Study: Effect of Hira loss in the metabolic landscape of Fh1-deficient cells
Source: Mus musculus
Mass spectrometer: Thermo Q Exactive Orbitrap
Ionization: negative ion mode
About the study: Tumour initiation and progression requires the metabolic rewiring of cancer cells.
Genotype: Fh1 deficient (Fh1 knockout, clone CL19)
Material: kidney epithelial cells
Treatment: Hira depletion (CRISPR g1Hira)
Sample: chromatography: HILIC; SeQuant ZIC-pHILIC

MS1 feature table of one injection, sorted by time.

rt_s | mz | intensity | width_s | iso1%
1293 | 107.934 | 2.2e5 | 122 | -
1295 | 232.925 | 4.5e5 | 156 | -
1295 | 80.917 | 3.5e5 | 11 | -
1296 | 270.739 | 8.3e4 | 151 | -
1298 | 222.765 | 1.9e5 | 85 | -
1300 | 80.917 | 3.2e5 | 14 | -
1300 | 155.108 | 8.2e4 | 389 | -
1304 | 123.902 | 4.6e5 | 158 | -
1304 | 76.970 | 2.2e5 | 125 | -
1304 | 146.966 | 2.1e5 | 80 | -
1304 | 178.816 | 2.0e5 | 143 | -
1304 | 171.848 | 1.1e5 | 103 | -
1304 | 106.041 | 8.6e4 | 15 | -
1305 | 266.741 | 2.4e5 | 151 | -
1305 | 224.763 | 1.4e5 | 83 | -
1308 | 105.936 | 4.4e5 | 114 | -
1309 | 220.767 | 8.6e4 | 84 | -
1310 | 176.818 | 1.2e5 | 144 | -
1311 | 85.029 | 3.2e5 | 65 | -
1312 | 444.200 | 2.4e5 | 181 | 27
1312 | 249.171 | 1.4e5 | 390 | -
1313 | 125.900 | 1.8e5 | 26 | -
1313 | 215.010 | 1.3e5 | 392 | -
1315 | 249.150 | 1.1e5 | 392 | -
1315 | 145.124 | 9.0e4 | 391 | -
1317 | 80.917 | 3.0e5 | 77 | -
1317 | 180.813 | 1.0e5 | 139 | -
1318 | 126.905 | 8.7e4 | 156 | -
1322 | 154.948 | 5.7e5 | 15 | -
1323 | 219.187 | 9.0e4 | 39 | -
1324 | 143.072 | 1.6e5 | 390 | -
1331 | 129.092 | 9.9e5 | 395 | -
1331 | 154.948 | 5.1e5 | 12 | -
1331 | 80.965 | 2.8e5 | 230 | -
1331 | 221.119 | 1.9e5 | 397 | -
1331 | 125.900 | 1.7e5 | 12 | -
1332 | 185.155 | 1.7e5 | 396 | -
1332 | 125.097 | 1.0e5 | 386 | -
1332 | 219.186 | 8.5e4 | 12 | -
1336 | 95.025 | 7.5e4 | 229 | -
1338 | 141.067 | 7.9e4 | 198 | -
1342 | 125.900 | 1.5e5 | 8 | -
1343 | 139.007 | 9.5e5 | 8 | -
1343 | 228.932 | 1.2e5 | 139 | -
1343 | 127.898 | 7.5e4 | 149 | -
1345 | 78.919 | 2.1e5 | 69 | -
1349 | 133.087 | 1.0e5 | 389 | -
1350 | 199.171 | 2.6e5 | 390 | -
1350 | 125.900 | 1.6e5 | 64 | -
1352 | 146.025 | 2.1e5 | 399 | -
1355 | 342.135 | 9.1e4 | 128 | -
1363 | 238.128 | 1.4e5 | 346 | -
1364 | 116.080 | 1.9e5 | 389 | -
1365 | 169.087 | 3.4e5 | 393 | -
1367 | 223.029 | 8.3e4 | 203 | -
1368 | 325.185 | 8.4e4 | 126 | -
1369 | 106.041 | 1.0e5 | 7 | -
1369 | 83.025 | 8.4e4 | 5 | -
1370 | 239.060 | 1.3e5 | 398 | -
1371 | 154.948 | 4.8e5 | 47 | -
1375 | 185.046 | 2.2e5 | 151 | -
1375 | 297.048 | 1.5e5 | 392 | -
1377 | 250.037 | 1.2e5 | 155 | -
1380 | 171.103 | 1.4e5 | 391 | -
1380 | 256.237 | 9.2e4 | 115 | -
1381 | 85.029 | 3.1e5 | 51 | -
1381 | 386.183 | 1.1e5 | 152 | -
1381 | 254.104 | 9.2e4 | 164 | -
1382 | 224.791 | 9.3e4 | 111 | -
1383 | 237.125 | 9.9e5 | 370 | -
1383 | 139.007 | 9.7e5 | 50 | -
1383 | 213.079 | 2.7e5 | 395 | -
1383 | 112.052 | 1.8e5 | 397 | -
1383 | 127.077 | 1.7e5 | 392 | -
1383 | 194.083 | 7.6e4 | 382 | -
1384 | 281.249 | 1.6e5 | 116 | -
1384 | 234.158 | 1.2e5 | 401 | -
1386 | 172.143 | 1.7e5 | 396 | -
1387 | 220.793 | 8.3e4 | 83 | -
1388 | 152.036 | 2.3e5 | 401 | -
1389 | 159.066 | 1.8e5 | 196 | -
1389 | 107.050 | 9.2e4 | 393 | -
1390 | 115.040 | 3.5e5 | 391 | -
1390 | 269.104 | 1.4e5 | 149 | -
1391 | 87.045 | 1.0e6 | 138 | -
1391 | 138.020 | 8.2e5 | 28 | -
1391 | 73.029 | 4.5e5 | 118 | -
1391 | 220.147 | 4.4e5 | 398 | -
1391 | 129.056 | 3.2e5 | 389 | -
1391 | 171.067 | 2.4e5 | 376 | -
1391 | 157.087 | 1.5e5 | 390 | -
1391 | 243.088 | 1.5e5 | 196 | -
1391 | 113.061 | 1.1e5 | 370 | -
1391 | 114.020 | 1.1e5 | 389 | -
1391 | 145.051 | 9.5e4 | 390 | -
1391 | 132.868 | 8.9e4 | 109 | -
1391 | 461.161 | 7.6e4 | 157 | -
1393 | 185.082 | 1.6e5 | 385 | -
1393 | 251.166 | 1.5e5 | 393 | -
1393 | 86.025 | 1.1e5 | 389 | -
1393 | 239.112 | 1.1e5 | 143 | -
1397 | 227.093 | 1.2e5 | 150 | -
1397 | 222.792 | 1.1e5 | 135 | -
1399 | 139.007 | 9.5e5 | 17 | -
1399 | 201.077 | 1.6e5 | 350 | -
1399 | 311.169 | 8.1e4 | 122 | -
1399 | 110.000 | 7.7e4 | 124 | -
1400 | 253.087 | 2.0e5 | 48 | -
1400 | 224.093 | 1.0e5 | 149 | -
1401 | 173.046 | 3.1e5 | 350 | -
1401 | 207.103 | 1.2e5 | 390 | -
1401 | 154.088 | 1.1e5 | 118 | -
1401 | 219.187 | 9.1e4 | 104 | -
1401 | 211.134 | 8.9e4 | 200 | -
1402 | 255.234 | 4.4e5 | 144 | -
1402 | 221.183 | 1.6e5 | 399 | -
1402 | 129.020 | 1.3e5 | 390 | -
1402 | 111.020 | 1.1e5 | 391 | -
1403 | 141.092 | 1.1e5 | 389 | -
1404 | 238.109 | 7.6e5 | 349 | -
1404 | 143.035 | 3.5e5 | 366 | -
1404 | 80.917 | 1.9e5 | 23 | -
1404 | 328.156 | 1.1e5 | 112 | -
1404 | 203.057 | 8.2e4 | 144 | -
1404 | 155.072 | 7.6e4 | 388 | -
1404 | 127.040 | 7.5e4 | 364 | -
1406 | 199.062 | 3.4e5 | 139 | 11
1406 | 283.265 | 2.0e5 | 141 | -
1406 | 159.030 | 1.7e5 | 383 | -
1406 | 135.971 | 1.6e5 | 110 | -
1406 | 155.035 | 9.8e4 | 128 | -
1406 | 404.189 | 9.7e4 | 43 | -
1406 | 377.143 | 9.4e4 | 73 | -
1406 | 272.019 | 7.7e4 | 111 | -
1407 | 157.051 | 3.9e5 | 383 | -
1407 | 103.999 | 3.7e5 | 72 | -
1407 | 381.204 | 2.6e5 | 141 | -
1407 | 206.047 | 2.4e5 | 139 | -
1407 | 156.067 | 2.1e5 | 369 | -
1407 | 241.072 | 2.0e5 | 175 | -
1407 | 239.093 | 1.3e5 | 171 | -
1407 | 312.012 | 1.3e5 | 125 | -
1407 | 211.062 | 1.1e5 | 130 | -
1407 | 240.088 | 9.6e4 | 194 | -
1407 | 148.041 | 9.5e4 | 392 | -
1407 | 355.099 | 8.4e4 | 47 | -
1407 | 221.150 | 7.6e4 | 158 | -
1408 | 167.058 | 3.5e5 | 200 | -
1408 | 343.064 | 2.1e5 | 95 | -
1408 | 225.077 | 1.4e5 | 145 | -
1408 | 290.030 | 1.1e5 | 132 | -
1408 | 227.202 | 9.9e4 | 202 | -
1408 | 199.098 | 7.8e4 | 352 | -
1409 | 130.096 | 9.5e4 | 206 | -
1409 | 93.009 | 7.9e4 | 62 | -
1410 | 154.037 | 3.1e5 | 92 | -
1410 | 265.149 | 2.2e5 | 157 | -
1410 | 102.064 | 1.4e5 | 395 | -
1410 | 125.900 | 1.2e5 | 5 | -
1410 | 226.109 | 1.1e5 | 130 | -
1410 | 99.056 | 9.9e4 | 104 | -
1416 | 139.007 | 9.6e5 | 5 | -
1422 | 139.007 | 9.4e5 | 6 | -
1422 | 125.900 | 1.6e5 | 26 | -
1424 | 80.965 | 2.7e5 | 12 | -
1425 | 93.035 | 1.0e6 | 13 | -
1427 | 138.020 | 8.1e5 | 28 | -
1431 | 139.007 | 9.9e5 | 18 | -
1439 | 219.186 | 8.9e4 | 37 | -
1440 | 73.029 | 4.5e5 | 72 | -
1444 | 87.045 | 1.0e6 | 51 | -
1444 | 219.165 | 9.0e4 | 51 | -
1447 | 125.900 | 1.5e5 | 20 | -
1448 | 138.020 | 8.2e5 | 24 | -
1450 | 139.007 | 1.0e6 | 17 | -
1459 | 125.900 | 1.2e5 | 8 | -
1468 | 87.045 | 9.9e5 | 9 | -
1470 | 93.035 | 1.0e6 | 14 | -
1470 | 125.900 | 1.2e5 | 7 | -
1473 | 219.186 | 8.7e4 | 12 | -
1478 | 125.900 | 1.3e5 | 15 | -
1481 | 219.165 | 9.0e4 | 21 | -
1483 | 103.999 | 5.5e5 | 72 | -
1492 | 125.900 | 1.3e5 | 7 | -
1494 | 103.999 | 5.4e5 | 11 | -
